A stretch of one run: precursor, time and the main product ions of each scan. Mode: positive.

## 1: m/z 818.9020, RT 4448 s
```text
506.7241=13.1
534.7504=15.1
562.7576=45.2
590.7801=15.8
801.0625=100.0
802.0529=19.7
```

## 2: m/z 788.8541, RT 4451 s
```text
95.0846=3.0
97.1005=2.7
109.1005=3.0
111.1161=2.7
123.1164=3.8
151.1476=2.5
184.0726=100.0
185.0763=3.4
284.2933=8.7
770.8237=2.3
771.8381=2.8
788.8530=66.1
```

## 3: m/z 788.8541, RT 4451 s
```text
184.1375=13.1
284.3256=5.8
603.6609=3.8
647.8190=2.2
690.8726=2.9
753.0748=4.0
753.9681=16.1
757.9811=2.4
770.9213=38.8
771.9106=100.0
```

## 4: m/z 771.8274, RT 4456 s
```text
165.1591=4.6
351.3424=5.7
365.4029=4.7
379.3986=5.9
421.5157=5.1
435.5202=6.7
463.5200=6.7
474.4811=7.3
477.5599=6.4
491.5220=5.7
505.5676=5.1
519.5978=8.2
533.5875=6.0
547.5731=7.6
561.6738=6.9
575.6735=7.2
589.7048=7.7
603.7320=6.4
617.7689=5.9
631.8200=9.0
645.7290=6.8
659.8197=6.4
673.7702=8.0
687.8243=7.9
701.7469=9.8
715.9183=8.7
744.8422=19.2
753.8489=100.0
```

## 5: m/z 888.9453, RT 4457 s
```text
835.9764=2.5
854.0691=9.1
871.2193=11.9
872.0327=100.0
```

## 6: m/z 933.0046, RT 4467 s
```text
409.4965=2.5
577.5297=8.1
603.5897=2.9
605.5652=15.0
631.7338=5.3
633.6516=14.1
659.7018=9.3
661.6679=3.4
687.7881=4.7
854.1719=2.4
857.0479=5.7
858.0086=8.4
870.0188=2.8
872.1227=3.2
879.4993=3.1
880.1274=24.6
898.0329=81.6
898.7046=2.7
915.0771=38.5
916.0541=100.0
916.7309=2.3
```

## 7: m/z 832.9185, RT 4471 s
```text
184.1851=10.8
520.7491=4.7
548.6910=4.2
576.8230=5.1
577.8218=3.6
590.8324=4.9
798.0630=4.9
815.1240=52.7
816.0386=100.0
```

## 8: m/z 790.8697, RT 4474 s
```text
300.3687=2.3
356.4379=5.8
426.5157=3.5
534.7181=4.4
552.5980=2.9
592.7166=7.4
605.5506=26.0
649.6463=2.1
744.9920=2.3
755.9302=3.5
772.8397=34.5
773.8609=100.0
774.5150=2.1
```

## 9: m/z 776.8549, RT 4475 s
```text
300.3376=19.3
356.4084=7.3
758.0579=2.4
759.0823=28.4
759.8956=100.0
```

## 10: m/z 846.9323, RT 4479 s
```text
296.3301=0.6
534.5960=5.7
535.5990=2.2
562.6268=0.8
576.6432=0.7
590.6581=10.4
591.6620=4.6
592.6647=0.7
594.6530=1.0
828.9252=4.7
829.9277=2.9
830.9321=0.7
846.9337=100.0
```

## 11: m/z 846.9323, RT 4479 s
```text
534.7164=24.0
590.7761=51.1
591.7913=6.5
829.0626=100.0
830.0919=20.9
```

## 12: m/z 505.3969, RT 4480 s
```text
123.1655=10.8
137.1175=7.7
145.0145=9.5
147.1881=12.6
207.0510=7.2
255.1875=9.6
281.1079=19.9
283.2189=28.5
301.0153=15.2
321.0202=7.0
342.2285=11.4
379.4122=13.1
388.4213=8.4
393.3294=9.6
415.3140=8.7
434.5130=7.2
445.8763=33.3
447.4107=19.5
456.0244=10.2
462.4817=9.7
463.4390=12.1
469.7628=7.2
475.4157=8.1
478.3950=20.6
487.5657=100.0
488.3434=18.0
489.3373=7.7
497.0409=39.4
```

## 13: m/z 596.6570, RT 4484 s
```text
356.5066=36.4
357.4573=100.0
358.4111=72.2
```

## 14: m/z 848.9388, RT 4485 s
```text
534.7914=7.2
535.7841=13.0
590.8241=12.5
591.8278=30.0
830.1571=100.0
```

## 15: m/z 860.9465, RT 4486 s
```text
842.4442=4.9
843.8058=100.0
```

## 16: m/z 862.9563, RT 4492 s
```text
371.3492=2.9
563.6540=4.9
577.7167=2.9
589.6625=4.5
591.5710=5.6
844.1762=8.8
845.3145=56.0
846.0190=100.0
```

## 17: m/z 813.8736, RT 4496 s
```text
184.0915=14.0
351.3494=6.7
421.4722=8.2
477.5736=6.0
505.7101=7.0
516.6928=9.6
519.7059=8.4
533.5233=7.6
547.6799=6.7
561.6973=8.4
575.6780=7.8
589.7173=7.0
603.8373=6.2
617.6771=5.6
631.8231=6.5
645.6953=7.3
659.8680=4.7
673.8694=6.1
687.8386=6.6
701.8572=6.3
715.9376=6.8
729.9304=8.9
743.8696=14.0
755.9355=4.7
757.9731=9.3
787.0507=16.2
795.9153=100.0
796.8354=10.3
```

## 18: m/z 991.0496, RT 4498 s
```text
551.6246=4.0
577.5573=44.6
579.5927=38.2
605.6041=61.5
607.5618=3.3
633.7076=3.8
635.6599=2.0
661.6985=5.8
663.7196=14.9
689.7163=100.0
690.5932=2.5
691.7631=78.1
703.8252=4.4
705.8618=2.4
717.7446=69.4
719.8936=6.1
731.8568=3.0
745.9123=4.0
973.2175=3.9
974.1068=12.7
```

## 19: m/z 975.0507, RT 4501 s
```text
206.2554=3.3
217.1192=5.8
356.4415=3.6
563.5541=3.6
575.5609=4.0
590.6536=4.0
605.8210=4.5
607.6916=3.6
652.8439=4.0
666.8868=3.9
677.7965=4.3
703.8864=4.5
829.5499=4.1
841.9697=4.3
896.2650=3.8
899.1362=11.5
900.0618=3.9
914.9531=7.1
916.9867=6.4
918.9102=7.0
919.9592=6.6
922.0494=21.3
939.2603=7.5
940.1748=40.3
942.9769=5.7
945.1921=3.5
957.0756=89.9
958.0507=100.0
```

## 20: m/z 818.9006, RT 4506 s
```text
300.3265=3.8
562.7478=2.0
580.6985=2.9
758.9218=3.1
772.9945=3.3
800.4134=2.9
801.2301=25.2
801.9891=100.0
```

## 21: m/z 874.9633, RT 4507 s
```text
268.2999=0.5
296.3300=2.6
324.3615=2.4
350.3766=0.6
352.3922=3.4
353.3969=0.6
548.6114=1.4
562.6259=21.5
563.6296=5.5
566.6215=2.1
567.6275=0.5
576.6428=1.2
578.6591=0.6
590.6570=16.7
591.6608=4.3
594.6532=1.7
604.6733=1.4
618.6884=17.1
619.6920=5.2
622.6838=1.6
646.7192=2.9
647.7238=1.0
856.9533=16.2
857.9583=7.9
874.9643=100.0
```

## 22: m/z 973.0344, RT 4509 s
```text
605.7101=4.9
617.6394=3.6
618.9004=4.0
647.8251=4.6
650.8586=8.3
664.9239=24.6
676.8882=4.3
702.2656=3.4
704.8167=4.0
830.1964=3.7
860.0496=3.8
872.1024=4.9
878.9296=3.6
896.2106=3.5
897.0633=6.5
899.2029=7.4
900.0258=4.2
902.9850=3.6
913.0662=6.6
914.8144=7.5
917.2554=4.2
920.0325=6.8
937.2643=8.3
938.1212=50.2
938.9398=5.4
943.2451=4.0
955.1301=91.1
956.1616=100.0
```

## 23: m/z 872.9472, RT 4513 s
```text
184.0330=2.2
548.7458=2.3
575.6371=3.7
578.7892=2.2
588.8007=2.2
599.5792=5.5
604.9390=2.3
617.8032=2.6
687.7772=4.2
747.0142=3.0
774.9619=9.4
788.9789=3.4
815.1165=2.2
837.0449=5.7
838.0674=14.4
839.0451=2.9
841.1415=2.3
855.0771=46.3
856.0436=100.0
```

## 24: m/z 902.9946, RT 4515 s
```text
225.1599=3.4
575.5555=2.8
603.6407=27.1
867.9864=3.7
884.8168=20.1
885.9268=100.0
```

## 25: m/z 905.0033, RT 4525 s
```text
211.2538=2.4
549.6905=2.2
577.6133=5.6
603.6705=11.6
604.6109=5.6
605.6672=24.6
633.6655=2.6
885.9075=3.3
887.1282=36.3
887.9731=100.0
```

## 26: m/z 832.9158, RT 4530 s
```text
184.0000=25.1
328.3187=2.1
338.3779=3.2
355.3167=2.0
552.6146=4.7
561.6309=3.5
563.6268=2.9
594.5808=2.6
678.6758=2.8
774.8393=2.4
786.9179=9.3
797.9439=2.7
800.8892=3.3
814.3016=7.2
814.9818=32.2
815.9520=100.0
```

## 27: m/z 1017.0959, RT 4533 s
```text
577.7084=2.9
635.5847=2.8
638.7820=2.4
649.8166=2.4
661.7056=7.0
715.7869=3.1
716.7625=7.0
717.8743=14.6
731.8220=3.6
733.4957=3.0
743.9205=2.3
759.8663=2.4
849.2762=2.4
895.2012=2.7
896.9401=4.0
921.3433=2.7
939.0278=3.1
941.1599=10.0
942.2111=3.2
961.1225=7.2
964.2280=26.7
981.6281=7.8
982.2751=53.0
983.2145=2.7
987.4605=4.6
999.1861=51.7
1000.2426=100.0
1000.9313=4.0
```

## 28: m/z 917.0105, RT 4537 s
```text
92.0537=5.3
95.0853=7.0
97.1006=14.4
109.1005=8.7
111.1162=12.8
117.9117=4.2
123.1164=12.5
125.1314=6.4
210.2390=4.7
252.2454=5.1
275.1485=4.2
285.6883=4.7
300.3234=16.0
328.3560=6.7
339.1042=5.5
342.3361=13.3
356.3905=6.0
442.1025=5.7
754.3897=4.2
888.9881=4.3
898.9650=6.1
899.9642=8.4
917.0038=100.0
```

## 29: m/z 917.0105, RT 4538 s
```text
211.2213=2.8
300.2870=2.4
819.2325=2.8
881.1700=3.7
882.1746=8.4
885.1387=2.6
898.4258=6.5
899.2409=37.5
900.1185=100.0
```

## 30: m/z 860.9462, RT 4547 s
```text
184.1518=2.7
300.3718=3.0
356.4144=4.5
604.5735=2.1
843.0883=15.2
843.9413=100.0
844.6125=2.4
```

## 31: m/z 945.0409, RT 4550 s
```text
211.1909=3.0
884.1837=2.1
909.4819=4.5
910.1039=5.7
926.0308=6.7
927.1099=30.9
928.0756=100.0
```

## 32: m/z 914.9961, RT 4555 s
```text
578.7799=3.4
634.8750=2.2
817.0958=6.3
855.0713=2.4
859.0993=2.5
872.9388=2.4
879.0598=2.8
880.0875=16.2
897.1229=32.9
898.1215=100.0
```

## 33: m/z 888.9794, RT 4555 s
```text
91.9470=2.5
127.0864=2.0
144.1293=2.0
184.0729=15.6
200.0220=2.0
289.9806=2.3
298.3084=2.9
300.3249=13.0
327.0983=2.8
338.3783=3.4
351.4283=2.2
356.3857=3.4
369.1135=2.2
454.0861=2.4
471.6681=2.4
522.6274=1.9
548.6058=2.5
564.3101=1.9
597.4846=2.2
610.9434=2.5
784.7070=2.4
870.9531=4.5
888.9893=100.0
```

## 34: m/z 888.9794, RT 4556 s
```text
338.4209=2.9
482.5427=2.1
524.6005=2.2
548.5410=2.5
589.7167=4.0
591.7175=2.8
855.0635=2.5
870.3207=3.7
871.1605=26.6
871.9831=100.0
```

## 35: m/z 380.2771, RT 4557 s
```text
113.0702=4.8
120.0913=5.6
136.1590=2.4
147.0385=5.8
151.0955=2.7
165.2165=6.3
210.1841=3.1
244.1841=4.7
253.0562=6.5
264.1830=3.1
274.1713=3.2
282.3504=2.9
288.2447=8.0
290.3362=2.5
307.1195=3.0
320.3069=15.3
321.3041=2.6
322.0987=3.0
324.1941=4.8
327.0826=4.9
335.1737=10.1
338.4024=5.3
339.4102=3.3
346.3347=3.3
348.3087=4.8
352.3841=5.7
362.3152=100.0
363.3171=27.7
```

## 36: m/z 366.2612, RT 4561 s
```text
145.0625=4.2
161.0777=6.3
254.1908=2.2
255.2061=4.6
257.2130=3.7
263.1346=3.2
306.1610=7.9
306.8040=2.1
308.9796=100.0
310.1864=5.9
311.3105=7.0
322.3731=9.1
323.8326=4.4
340.2136=25.3
348.2234=12.6
```

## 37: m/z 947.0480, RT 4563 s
```text
356.3755=4.9
928.5801=11.2
929.9647=100.0
```

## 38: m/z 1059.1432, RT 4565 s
```text
563.7114=5.0
647.7363=2.6
695.0648=3.9
745.7968=2.9
771.7067=3.5
774.0279=6.5
784.8698=3.7
789.9041=6.4
807.8812=2.6
813.9861=4.3
824.9142=3.9
829.2191=3.2
846.3832=4.3
853.9766=3.3
872.3955=4.4
918.5815=3.1
930.2116=3.3
968.0861=4.4
973.8817=4.5
983.2566=7.9
1002.9668=5.2
1004.2072=7.0
1006.3184=20.7
1023.1850=5.2
1024.2881=73.0
1041.3152=44.3
1042.2750=100.0
1043.2379=4.8
```

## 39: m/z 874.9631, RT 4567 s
```text
562.7521=4.1
575.5115=9.9
577.6102=8.1
590.7301=3.1
601.5947=7.4
603.7010=2.1
618.7351=2.4
636.8616=2.5
689.6845=5.2
840.0099=3.6
857.0956=42.7
858.0846=100.0
```

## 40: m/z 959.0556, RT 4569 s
```text
95.0851=21.0
97.1005=24.7
109.1003=23.0
111.1160=25.1
123.1162=25.6
147.8431=8.9
148.9526=8.4
151.1472=17.9
194.8702=7.8
238.1077=8.1
271.2396=9.4
300.3238=14.2
319.6994=9.0
326.7572=9.2
392.4612=10.3
485.5429=9.5
518.3401=8.6
546.9964=10.1
548.3329=10.1
567.2453=11.6
623.6492=8.8
670.2647=11.4
959.0560=100.0
```

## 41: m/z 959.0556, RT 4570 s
```text
603.7125=5.9
631.8271=2.3
659.7049=4.2
687.8572=3.3
923.1865=3.6
924.1208=18.9
925.0690=2.7
940.5119=12.0
941.3701=45.8
942.2773=100.0
```

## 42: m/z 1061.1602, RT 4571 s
```text
787.9008=2.5
1006.0902=5.3
1025.1730=10.0
1026.2690=9.3
1041.7769=2.5
1043.2750=100.0
1044.3049=9.5
```

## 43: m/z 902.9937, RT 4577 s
```text
590.7283=11.4
591.7260=4.9
603.6043=17.2
646.9068=3.4
884.4987=3.7
885.2654=35.0
886.1044=100.0
```

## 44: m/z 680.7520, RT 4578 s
```text
338.3765=2.5
339.3795=5.0
356.3872=49.6
357.3902=100.0
358.3932=54.7
680.7568=2.7
```

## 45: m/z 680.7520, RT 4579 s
```text
356.4234=48.8
357.4043=100.0
358.3876=51.9
```

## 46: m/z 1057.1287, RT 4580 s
```text
325.2666=3.3
337.6759=2.7
339.3604=2.6
377.3491=2.7
451.3988=3.1
577.2944=3.3
587.7628=2.6
633.6109=3.6
688.8765=2.8
774.0029=3.4
779.5963=2.9
847.8340=4.9
944.1920=4.7
983.2815=6.1
997.1389=4.5
1001.2157=3.0
1003.5186=4.5
1004.3124=8.4
1010.7820=5.5
1021.1731=3.7
1022.2156=63.1
1023.2928=5.3
1025.2634=2.5
1029.3390=3.3
1037.8175=3.9
1039.2039=41.6
1040.2087=100.0
1040.8112=5.1
```

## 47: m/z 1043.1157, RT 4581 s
```text
687.7719=3.6
715.7843=2.6
969.3357=6.9
990.2173=13.0
1008.0990=100.0
1025.4590=20.6
1026.1796=25.3
```

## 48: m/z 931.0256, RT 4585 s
```text
324.3614=3.7
338.3771=0.9
350.3773=1.0
352.3925=7.5
353.3959=1.4
590.6573=2.9
604.6729=3.4
605.6758=1.2
618.6884=42.3
619.6915=15.1
622.6832=4.2
623.6859=1.6
632.7046=1.7
646.7199=19.2
647.7231=8.2
650.7142=2.1
674.7507=2.7
675.7528=1.2
913.0166=19.3
914.0194=12.9
931.0265=100.0
```

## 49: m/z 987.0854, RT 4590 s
```text
251.2781=2.0
253.2166=3.7
300.3355=5.5
356.4422=2.2
370.3915=4.7
378.3861=3.6
524.2800=2.1
576.8525=3.2
618.7907=2.4
631.6936=2.3
659.8167=7.0
687.7183=12.5
689.3831=3.5
719.8425=2.8
791.5823=2.8
885.7530=2.3
899.1035=2.2
927.0427=4.4
941.3937=4.0
942.6191=2.7
945.1105=3.8
950.9956=4.9
952.1757=9.5
968.7917=40.2
970.0237=100.0
```

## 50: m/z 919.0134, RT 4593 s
```text
339.3242=2.8
492.7639=2.6
520.6428=4.1
537.0197=3.6
562.7018=4.9
576.6798=2.9
590.7882=4.4
591.7220=5.5
604.7986=6.0
606.9642=3.3
618.9167=2.5
638.8863=4.7
659.6276=3.2
662.7447=3.4
680.9768=7.4
688.8828=3.4
776.5272=2.8
782.5841=3.1
832.8022=3.9
859.2047=3.5
860.5601=8.0
873.1888=8.1
880.6229=3.2
884.3219=3.5
887.0720=5.3
900.5803=14.7
901.4708=36.8
902.2404=100.0
```

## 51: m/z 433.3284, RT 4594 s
```text
85.1215=46.2
127.1606=69.3
141.1234=90.6
149.0451=20.6
151.1285=2.3
275.0618=93.4
289.0908=100.0
293.2930=17.4
302.2300=3.2
307.2420=29.4
319.0161=3.3
320.9659=11.7
323.0072=9.6
374.3285=2.1
415.4961=8.6
416.4117=5.6
```

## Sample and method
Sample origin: Homo sapiens
Instrument: LTQ Orbitrap Velos
Study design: Primary human microvascular endothelial cells were infected with icMERS-CoV or mock-treated, and lipids were profiled over a 0 to 48 h time course. The design compares infected cells with time-matched mock controls to capture the host lipidome response.
Run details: material: primary human microvascular endothelial cells; treatment: icMERS-CoV infection; extract: MPLEx chloroform phase (lipids); time: 12 h; method: lipidomics, positive mode, HSS T3 column, LTQ Orbitrap Velos
Study: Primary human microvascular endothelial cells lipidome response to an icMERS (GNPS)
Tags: omics, lipidomics, MERS-CoV
